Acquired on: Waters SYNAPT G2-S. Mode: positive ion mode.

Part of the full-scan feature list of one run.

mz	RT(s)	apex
111.9685	87	7.6e2
192.9399	87	6.8e2
134.9421	87	5.0e2
214.9164	87	4.5e2
234.9517	87	3.4e2
207.9682	87	3.3e2
317.8558	87	2.2e2
313.8808	87	1.9e2
116.9318	87	1.6e2
173.9305	90	8.5e2
116.9749	90	7.8e2
139.9633	90	7.1e2
414.2691	90	6.3e2
160.9645	90	5.4e2
193.9309	90	5.4e2
251.9074	90	5.3e2
285.8822	90	4.6e2
357.8402	90	4.4e2
243.8840	90	3.5e2
373.8130	90	3.3e2
230.8962	90	3.1e2
293.8548	90	3.0e2
328.9667	90	3.0e2
396.7932	90	2.6e2
375.8485	90	2.5e2
155.9860	90	2.4e2
255.8766	90	2.1e2
228.8899	90	1.8e2
402.8056	90	1.8e2
229.8993	94	1.5e3
178.9091	94	5.2e2
153.0076	94	3.4e2
262.8591	94	3.0e2
275.8856	94	2.6e2
127.9804	94	2.6e2
141.0713	94	2.0e2
243.8984	94	1.9e2
185.9267	94	1.6e2
269.9055	99	4.3e2
252.0124	99	3.1e2
296.9050	99	2.3e2
285.9424	99	1.9e2
270.8874	99	1.7e2
269.9304	99	1.2e2
270.9119	102	3.9e2
156.9630	102	3.4e2
258.8838	102	2.1e2
297.8322	102	1.4e2
407.8204	102	1.4e2
363.8651	102	1.2e2
241.8832	107	4.8e2
237.9580	107	4.6e2
201.8879	107	4.5e2
156.0047	107	3.8e2
287.9179	107	3.5e2
385.8358	107	3.0e2
278.9858	107	2.6e2
143.9818	107	2.4e2
367.8232	107	2.1e2
237.9629	107	2.1e2
138.9727	107	1.9e2
114.9730	110	5.3e2
307.8627	110	4.5e2
220.9356	110	3.4e2
194.1174	115	1.2e3
210.1126	115	3.2e2
205.9687	115	2.7e2
205.0134	115	2.1e2
242.8876	115	2.0e2
189.0435	118	1.4e3
166.0853	118	1.4e3
169.0181	118	5.3e2
182.9613	118	1.9e2
280.0957	118	1.6e2
161.0972	122	3.8e2
201.0728	127	1.6e3
213.1094	127	1.2e3
114.0920	127	7.9e2
133.0852	127	6.2e2
132.1021	130	1.4e3
116.0709	130	7.4e2
215.8888	130	4.3e2
178.1228	130	3.7e2
144.9816	130	3.6e2
251.8977	130	2.5e2
407.1868	135	1.6e3
171.0994	135	1.1e3
267.1198	135	9.8e2
103.9558	135	5.5e2
187.0956	135	5.0e2
327.2000	135	4.0e2
183.0993	135	2.7e2
242.8927	135	2.6e2
105.9544	135	2.5e2
125.9725	135	2.1e2
223.0949	138	1.0e3
650.6579	138	7.5e2
247.8914	138	6.4e2
195.0994	138	6.2e2
253.1057	138	5.1e2
